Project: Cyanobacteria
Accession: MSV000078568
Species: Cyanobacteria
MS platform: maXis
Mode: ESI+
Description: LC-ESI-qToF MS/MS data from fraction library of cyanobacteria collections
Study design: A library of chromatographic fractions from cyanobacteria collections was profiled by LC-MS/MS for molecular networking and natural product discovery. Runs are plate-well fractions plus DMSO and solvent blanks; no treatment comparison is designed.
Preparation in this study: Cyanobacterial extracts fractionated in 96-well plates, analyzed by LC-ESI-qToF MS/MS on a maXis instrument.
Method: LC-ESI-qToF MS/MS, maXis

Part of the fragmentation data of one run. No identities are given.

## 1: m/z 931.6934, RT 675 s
mass/charge, rel_int
226.9494, 11
430.9166, 15
503.2364, 18
521.2548, 11
563.2246, 17
565.2758, 100
566.2841, 78
567.2909, 23
568.2925, 12
579.2556, 9
593.2733, 23
594.2807, 15
607.2545, 19
608.2620, 9
652.3183, 10
653.2938, 42
654.2963, 16
655.2957, 12
844.5818, 9
845.5811, 18
846.5772, 14
929.5833, 9

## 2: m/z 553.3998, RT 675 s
mass/charge, rel_int
161.1295, 6
165.1326, 6
196.0124, 6
282.3196, 7
319.3334, 6
323.3438, 6
340.3534, 19
341.3652, 7
389.3555, 5
400.3206, 6
441.2157, 12
442.2220, 7
497.2750, 100
498.2784, 34
499.2805, 12
508.5331, 9
538.3047, 6
550.5796, 6
550.6226, 16
550.6967, 7
551.3447, 10
551.6255, 14

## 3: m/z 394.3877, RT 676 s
mass/charge, rel_int
134.0958, 100
158.9633, 42
159.9718, 13
177.8158, 13
188.9827, 13
190.9713, 18
226.9488, 33
250.1538, 13
252.1723, 13
263.0540, 13
272.2445, 13
287.1637, 13
293.2182, 13
322.2514, 67
322.7864, 13
323.2544, 49
323.9547, 12
325.2346, 12
351.2560, 12
355.2432, 14
374.2295, 16
391.3207, 14

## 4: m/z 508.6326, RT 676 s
mass/charge, rel_int
218.9144, 29
225.9453, 26
226.9503, 28
254.2822, 34
256.2641, 77
270.3140, 31
278.2800, 34
284.2906, 100
285.8466, 28
340.3506, 31
366.3295, 27
371.1653, 48
372.1631, 38
388.8484, 31
400.0373, 32
439.1466, 41
444.1541, 29
465.3846, 27
466.5015, 29
469.3245, 47
489.8201, 42
506.5518, 40

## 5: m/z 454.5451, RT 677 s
mass/charge, rel_int
144.9768, 8
171.0665, 11
184.8864, 10
226.2505, 7
228.2605, 7
230.2431, 9
241.0661, 7
254.2877, 8
260.2952, 10
261.0181, 10
282.3113, 9
317.1637, 7
318.9879, 7
329.9242, 10
339.3930, 7
367.4083, 7
413.2679, 7
414.2775, 8
421.9872, 7
436.4838, 15
451.3590, 8
452.5164, 100

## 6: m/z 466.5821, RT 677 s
mass/charge, rel_int
144.0343, 31
178.0813, 28
225.1413, 39
226.9437, 26
227.1284, 26
239.1480, 32
242.2778, 60
243.9481, 39
263.1605, 28
284.8516, 28
287.9601, 30
334.3561, 28
341.1881, 34
368.3625, 33
371.4359, 27
388.8994, 26
452.1500, 34
463.2877, 62
463.3177, 27
463.3648, 37
464.2894, 25
464.5201, 100

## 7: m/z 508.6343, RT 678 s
mass/charge, rel_int
107.0193, 52
113.1342, 54
186.1834, 54
200.2022, 43
243.2988, 45
256.2605, 100
256.2961, 67
257.2634, 66
270.3156, 69
273.3290, 53
284.2905, 67
308.8860, 51
329.1581, 43
371.1627, 54
388.0245, 49
403.7913, 52
469.3211, 98
505.5544, 50
506.2515, 48
506.3813, 61
506.5267, 56
506.5637, 95

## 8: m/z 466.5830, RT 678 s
mass/charge, rel_int
155.1730, 30
180.9903, 28
210.1268, 28
226.9466, 60
242.2840, 100
265.9675, 24
270.3040, 31
324.1264, 28
343.8397, 36
366.9047, 31
403.2516, 29
426.3765, 26
430.9087, 29
443.0724, 28
450.2095, 26
452.5052, 39
463.2986, 18
463.4952, 64
464.5075, 58
465.0023, 30

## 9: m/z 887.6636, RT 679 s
mass/charge, rel_int
494.5608, 8
503.2414, 10
531.2372, 25
532.2410, 12
547.2347, 10
548.2341, 17
549.2477, 31
550.2543, 13
559.2314, 39
560.2393, 8
590.2496, 8
591.2582, 100
592.2627, 41
593.2607, 11
607.2517, 24
608.2626, 40
609.2690, 77
610.2713, 25
611.2733, 15
869.5597, 15
870.5645, 9
885.5497, 53

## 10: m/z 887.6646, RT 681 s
mass/charge, rel_int
226.9487, 9
513.2283, 8
531.2390, 31
532.2407, 11
547.2249, 8
548.2416, 11
549.2507, 24
550.2525, 21
559.2301, 24
560.2384, 8
590.2495, 8
591.2584, 100
592.2630, 33
593.2601, 13
606.2534, 7
607.2513, 19
608.2595, 37
609.2677, 88
610.2679, 36
611.2841, 8
869.5515, 7
885.5514, 38

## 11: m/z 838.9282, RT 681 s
mass/charge, rel_int
158.9617, 19
226.9483, 100
273.1423, 10
362.9211, 29
378.9379, 9
397.2648, 10
430.9140, 22
432.9034, 9
433.9350, 9
498.9044, 15
503.2440, 18
503.2842, 12
540.8920, 9
565.2435, 16
566.8950, 42
567.8855, 14
568.8864, 10
611.6528, 9
634.8743, 21
636.9106, 9
702.8614, 29
836.6389, 13

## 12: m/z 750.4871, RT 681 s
mass/charge, rel_int
158.9628, 6
226.9503, 8
242.9334, 5
344.7897, 5
351.2121, 5
454.1040, 5
456.8306, 5
494.5650, 8
653.3113, 6
693.3401, 15
696.3365, 5
705.5963, 5
709.3810, 100
709.4775, 8
710.3794, 46
711.3773, 53
712.3834, 27
713.3649, 7
746.5934, 5
746.8466, 20
747.8505, 31
748.8536, 8
